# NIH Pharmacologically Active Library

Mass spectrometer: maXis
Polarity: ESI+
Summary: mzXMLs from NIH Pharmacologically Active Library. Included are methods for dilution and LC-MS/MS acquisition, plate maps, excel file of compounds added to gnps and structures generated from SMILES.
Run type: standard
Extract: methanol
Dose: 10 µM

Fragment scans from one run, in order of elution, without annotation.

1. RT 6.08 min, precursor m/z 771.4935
133.983 | 9; 170.093 | 8; 199.094 | 10; 215.120 | 9; 231.093 | 9; 307.861 | 9; 634.881 | 11; 686.387 | 11;
756.958 | 10; 771.488 | 100

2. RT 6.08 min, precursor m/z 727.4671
159.197 | 62; 200.103 | 53; 230.120 | 100; 296.187 | 59; 317.188 | 53; 384.447 | 58; 519.799 | 68; 536.637 | 78;
638.074 | 71; 642.343 | 67

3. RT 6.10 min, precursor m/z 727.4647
139.069 | 5; 140.087 | 7; 171.054 | 5; 287.138 | 12; 395.246 | 6; 413.217 | 6; 413.686 | 6; 641.337 | 8;
641.380 | 7; 727.461 | 100

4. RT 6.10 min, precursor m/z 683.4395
171.081 | 17; 200.109 | 13; 229.140 | 16; 273.129 | 15; 287.146 | 14; 403.240 | 14; 550.670 | 19; 598.322 | 15;
630.830 | 15; 683.434 | 100

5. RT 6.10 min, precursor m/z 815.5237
140.070 | 36; 250.740 | 24; 311.121 | 25; 358.143 | 24; 371.167 | 29; 385.123 | 25; 388.839 | 25; 465.977 | 26;
619.291 | 33; 815.513 | 100

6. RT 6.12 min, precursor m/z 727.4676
188.068 | 4; 200.094 | 6; 243.132 | 4; 271.149 | 8; 272.143 | 4; 301.157 | 4; 404.247 | 4; 487.654 | 5;
641.354 | 8; 727.459 | 100

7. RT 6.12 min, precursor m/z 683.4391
202.079 | 5; 230.111 | 5; 243.115 | 7; 279.042 | 4; 405.179 | 6; 419.224 | 6; 597.327 | 7; 598.325 | 7;
613.031 | 4; 683.430 | 100

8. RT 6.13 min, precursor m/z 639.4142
216.099 | 12; 271.152 | 15; 287.156 | 21; 301.141 | 21; 361.187 | 10; 362.187 | 16; 365.194 | 12; 375.208 | 10;
553.303 | 21; 639.408 | 100

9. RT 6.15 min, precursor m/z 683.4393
110.037 | 3; 200.101 | 5; 287.142 | 4; 301.133 | 3; 391.191 | 3; 405.153 | 3; 597.328 | 8; 598.322 | 3;
681.415 | 3; 683.433 | 100

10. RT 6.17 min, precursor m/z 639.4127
127.036 | 3; 141.054 | 3; 155.070 | 5; 171.061 | 3; 199.095 | 3; 200.103 | 3; 271.151 | 4; 287.149 | 5;
553.299 | 7; 639.406 | 100

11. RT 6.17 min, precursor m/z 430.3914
69.080 | 8; 116.990 | 11; 158.961 | 9; 171.000 | 9; 205.126 | 8; 264.145 | 9; 277.137 | 11; 311.292 | 100;
312.295 | 18; 325.328 | 9

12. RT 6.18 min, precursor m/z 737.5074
135.001 | 13; 239.132 | 11; 347.010 | 11; 465.157 | 14; 603.914 | 14; 658.910 | 12; 689.482 | 12; 691.207 | 12;
735.499 | 11; 737.505 | 100

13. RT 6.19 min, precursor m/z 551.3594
111.051 | 5; 127.035 | 4; 171.063 | 6; 187.060 | 4; 195.070 | 4; 199.093 | 5; 271.159 | 6; 465.241 | 10;
466.246 | 9; 551.354 | 100

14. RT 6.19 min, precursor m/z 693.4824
98.003 | 4; 158.971 | 4; 233.189 | 4; 314.846 | 4; 355.226 | 4; 387.266 | 4; 419.190 | 5; 550.913 | 4;
629.396 | 4; 693.476 | 100

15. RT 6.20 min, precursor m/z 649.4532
241.062 | 4; 320.016 | 5; 331.913 | 5; 333.216 | 4; 395.159 | 4; 455.714 | 5; 465.857 | 4; 481.265 | 4;
627.037 | 4; 649.447 | 100

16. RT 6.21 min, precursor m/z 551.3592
111.040 | 6; 127.036 | 7; 171.060 | 6; 199.091 | 15; 215.086 | 7; 287.141 | 4; 425.211 | 4; 465.244 | 14;
466.259 | 5; 551.354 | 100

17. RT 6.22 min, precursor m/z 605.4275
173.112 | 4; 272.032 | 4; 315.198 | 4; 327.879 | 4; 365.739 | 4; 438.243 | 6; 550.251 | 4; 590.496 | 4;
601.521 | 4; 605.422 | 100

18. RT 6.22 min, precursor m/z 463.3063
139.071 | 44; 171.091 | 23; 215.091 | 21; 216.978 | 26; 221.122 | 22; 252.923 | 21; 377.195 | 27; 384.881 | 27;
449.280 | 23; 463.301 | 100

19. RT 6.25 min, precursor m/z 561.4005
134.089 | 3; 210.931 | 3; 211.099 | 3; 249.111 | 3; 328.702 | 4; 382.176 | 3; 393.196 | 5; 537.269 | 3;
539.389 | 3; 561.397 | 100

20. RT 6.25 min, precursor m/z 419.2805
112.047 | 10; 149.021 | 11; 178.028 | 11; 221.045 | 10; 243.041 | 11; 277.114 | 10; 376.667 | 10; 377.150 | 10;
416.330 | 11; 419.275 | 100

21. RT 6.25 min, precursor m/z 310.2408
107.048 | 100; 109.060 | 30; 141.123 | 24; 149.066 | 26; 157.060 | 23; 159.102 | 26; 175.098 | 24; 181.028 | 25;
189.050 | 25; 203.147 | 45

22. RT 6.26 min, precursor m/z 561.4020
190.929 | 4; 268.903 | 4; 391.225 | 4; 393.205 | 6; 394.231 | 4; 398.311 | 3; 436.118 | 6; 509.869 | 4;
545.076 | 4; 561.397 | 100

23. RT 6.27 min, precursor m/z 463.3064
110.973 | 12; 111.042 | 12; 128.042 | 19; 150.065 | 14; 186.073 | 13; 250.111 | 14; 279.049 | 14; 338.165 | 12;
453.046 | 14; 463.301 | 100

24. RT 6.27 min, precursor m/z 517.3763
133.081 | 77; 154.091 | 92; 161.134 | 100; 234.105 | 77; 344.785 | 95; 348.840 | 80; 349.187 | 82; 372.269 | 95;
377.054 | 83; 504.365 | 82

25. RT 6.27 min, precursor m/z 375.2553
102.126 | 74; 111.011 | 79; 123.117 | 100; 191.006 | 68; 226.176 | 72; 304.170 | 72; 306.689 | 83; 311.297 | 72;
312.319 | 68; 318.899 | 83

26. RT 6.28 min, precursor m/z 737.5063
107.962 | 33; 280.181 | 29; 335.116 | 29; 337.105 | 36; 362.181 | 30; 365.141 | 28; 389.294 | 29; 648.064 | 28;
730.602 | 28; 737.506 | 100

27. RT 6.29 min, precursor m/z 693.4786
259.057 | 14; 325.240 | 14; 331.207 | 14; 371.160 | 15; 388.985 | 14; 413.270 | 14; 480.954 | 16; 483.235 | 20;
570.021 | 13; 693.474 | 100

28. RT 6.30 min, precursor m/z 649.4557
133.061 | 77; 156.940 | 80; 349.179 | 74; 408.739 | 100; 417.042 | 71; 424.784 | 77; 430.286 | 72; 460.141 | 75;
501.380 | 79; 559.172 | 77

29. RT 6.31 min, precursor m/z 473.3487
136.934 | 8; 171.115 | 8; 184.067 | 7; 184.889 | 10; 247.846 | 8; 256.210 | 7; 302.922 | 7; 307.013 | 8;
429.266 | 6; 473.345 | 100

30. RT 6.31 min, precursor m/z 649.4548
201.164 | 82; 241.103 | 69; 273.166 | 71; 311.290 | 69; 351.851 | 71; 376.235 | 100; 382.959 | 73; 393.228 | 63;
423.120 | 81; 625.340 | 65

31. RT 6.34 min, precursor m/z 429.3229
99.044 | 18; 158.089 | 16; 160.985 | 17; 172.955 | 15; 211.006 | 14; 228.129 | 16; 272.958 | 16; 333.278 | 16;
363.880 | 15; 429.317 | 100

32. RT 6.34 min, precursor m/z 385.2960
81.985 | 12; 106.065 | 17; 114.089 | 12; 189.049 | 13; 207.027 | 14; 217.110 | 12; 241.149 | 11; 259.127 | 12;
287.899 | 12; 385.290 | 100

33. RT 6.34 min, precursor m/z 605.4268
95.043 | 10; 167.896 | 11; 284.186 | 14; 325.171 | 13; 331.239 | 12; 338.209 | 13; 351.141 | 11; 359.213 | 12;
423.172 | 12; 605.419 | 100

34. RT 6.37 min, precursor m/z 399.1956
105.034 | 100; 134.096 | 27; 147.113 | 20; 149.026 | 20; 179.001 | 20; 286.182 | 25; 311.289 | 22; 361.142 | 30;
364.164 | 24; 399.199 | 31

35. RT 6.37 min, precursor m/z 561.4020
105.036 | 51; 106.035 | 13; 213.081 | 14; 216.084 | 14; 263.160 | 16; 359.206 | 16; 378.223 | 15; 412.121 | 14;
550.455 | 14; 561.399 | 100

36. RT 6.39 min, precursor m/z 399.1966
105.034 | 100; 135.084 | 16; 165.993 | 22; 207.018 | 18; 234.029 | 18; 237.163 | 16; 311.296 | 20; 365.154 | 20;
380.155 | 19; 397.311 | 16

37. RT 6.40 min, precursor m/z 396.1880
93.874 | 22; 105.032 | 100; 138.085 | 22; 171.083 | 18; 343.124 | 29; 347.102 | 26; 361.132 | 28; 362.138 | 27;
363.164 | 21; 393.207 | 19

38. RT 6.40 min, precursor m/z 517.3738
105.033 | 38; 116.019 | 25; 120.041 | 25; 162.984 | 25; 239.123 | 25; 246.135 | 38; 307.027 | 27; 312.294 | 24;
451.181 | 54; 517.372 | 100

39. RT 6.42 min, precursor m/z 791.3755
179.110 | 56; 186.214 | 46; 291.238 | 45; 310.854 | 46; 327.076 | 56; 371.163 | 49; 413.265 | 100; 415.176 | 72;
416.151 | 47; 417.175 | 45

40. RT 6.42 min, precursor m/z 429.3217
123.113 | 8; 127.006 | 8; 189.049 | 9; 192.240 | 7; 215.018 | 8; 291.184 | 8; 312.305 | 8; 365.225 | 7;
384.725 | 8; 429.317 | 100

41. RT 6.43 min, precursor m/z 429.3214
121.103 | 11; 123.115 | 11; 223.919 | 10; 238.105 | 11; 276.131 | 10; 328.860 | 12; 360.225 | 12; 407.274 | 23;
408.827 | 11; 429.317 | 100

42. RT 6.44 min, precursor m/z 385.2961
109.065 | 79; 123.080 | 87; 132.045 | 81; 153.050 | 85; 231.054 | 85; 283.123 | 98; 298.212 | 79; 335.885 | 92;
345.166 | 100; 382.332 | 90

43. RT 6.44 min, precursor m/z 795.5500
155.083 | 7; 165.105 | 9; 219.161 | 10; 298.951 | 7; 327.962 | 8; 379.833 | 6; 417.277 | 7; 529.899 | 7;
558.028 | 7; 795.540 | 100

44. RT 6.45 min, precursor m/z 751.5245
113.062 | 4; 283.043 | 5; 376.292 | 4; 524.744 | 4; 546.908 | 5; 663.573 | 4; 714.381 | 6; 745.335 | 5;
749.408 | 4; 751.518 | 100

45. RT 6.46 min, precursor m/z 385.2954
137.958 | 12; 181.056 | 12; 199.246 | 11; 212.930 | 12; 229.915 | 14; 286.243 | 11; 325.914 | 12; 330.826 | 15;
333.202 | 11; 385.290 | 100

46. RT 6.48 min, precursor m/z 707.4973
252.287 | 4; 310.286 | 4; 344.911 | 3; 390.288 | 3; 421.242 | 4; 429.913 | 3; 525.337 | 4; 648.428 | 3;
664.322 | 3; 707.489 | 100

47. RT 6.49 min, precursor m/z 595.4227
78.980 | 22; 191.967 | 23; 218.878 | 25; 264.961 | 21; 268.964 | 20; 285.254 | 20; 309.207 | 100; 321.938 | 26;
510.143 | 22; 564.237 | 24

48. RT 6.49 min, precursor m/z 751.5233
115.075 | 35; 349.167 | 30; 417.110 | 28; 467.336 | 38; 480.163 | 31; 510.561 | 31; 667.990 | 32; 704.562 | 30;
749.494 | 34; 751.515 | 100

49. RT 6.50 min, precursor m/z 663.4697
117.074 | 3; 217.086 | 3; 233.061 | 3; 269.935 | 3; 290.206 | 5; 376.246 | 5; 481.258 | 4; 545.531 | 3;
613.096 | 3; 663.465 | 100

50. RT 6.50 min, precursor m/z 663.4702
347.162 | 2; 364.792 | 2; 376.241 | 2; 453.814 | 2; 481.266 | 2; 565.292 | 2; 584.297 | 2; 656.456 | 2;
657.609 | 2; 663.466 | 100

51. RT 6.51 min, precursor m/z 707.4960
191.182 | 11; 221.034 | 13; 308.924 | 12; 360.667 | 11; 377.262 | 10; 430.257 | 13; 435.416 | 10; 567.656 | 11;
664.466 | 11; 707.492 | 100

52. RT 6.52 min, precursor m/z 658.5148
89.061 | 54; 133.085 | 100; 172.105 | 50; 177.108 | 80; 262.150 | 44; 309.204 | 50; 372.311 | 45; 376.243 | 82;
481.259 | 46; 656.910 | 50

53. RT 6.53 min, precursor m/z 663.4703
119.009 | 7; 189.162 | 5; 308.840 | 6; 342.012 | 5; 447.977 | 5; 481.260 | 5; 496.134 | 5; 507.167 | 5;
612.904 | 6; 663.462 | 100

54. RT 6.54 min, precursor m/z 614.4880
78.024 | 54; 133.083 | 100; 221.152 | 64; 290.810 | 59; 311.296 | 65; 435.208 | 55; 435.972 | 56; 454.696 | 63;
487.426 | 59; 583.855 | 55

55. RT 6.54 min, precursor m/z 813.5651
117.093 | 24; 320.155 | 22; 331.091 | 25; 339.323 | 23; 458.016 | 21; 470.854 | 23; 664.450 | 22; 800.798 | 22;
810.039 | 23; 813.560 | 100

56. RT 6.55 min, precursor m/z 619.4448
239.107 | 4; 262.208 | 4; 337.126 | 3; 342.225 | 4; 437.231 | 4; 441.759 | 4; 505.268 | 4; 617.346 | 4;
617.495 | 6; 619.441 | 100

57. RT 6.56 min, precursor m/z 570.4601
102.102 | 57; 133.087 | 100; 176.015 | 42; 177.116 | 43; 261.110 | 45; 311.288 | 44; 368.347 | 42; 369.357 | 43;
373.129 | 44; 568.433 | 42

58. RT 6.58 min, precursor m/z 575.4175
171.060 | 3; 316.037 | 3; 344.807 | 3; 346.387 | 3; 393.204 | 6; 431.144 | 2; 470.862 | 3; 497.279 | 3;
532.817 | 3; 575.412 | 100

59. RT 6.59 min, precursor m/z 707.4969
123.051 | 100; 169.056 | 68; 224.918 | 73; 361.185 | 84; 377.320 | 81; 435.777 | 78; 437.207 | 71; 484.789 | 78;
577.241 | 81; 603.392 | 78

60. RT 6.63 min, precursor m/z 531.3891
174.095 | 33; 194.113 | 31; 215.126 | 30; 311.212 | 29; 314.100 | 100; 315.111 | 32; 374.353 | 31; 408.778 | 32;
487.206 | 31; 531.388 | 66
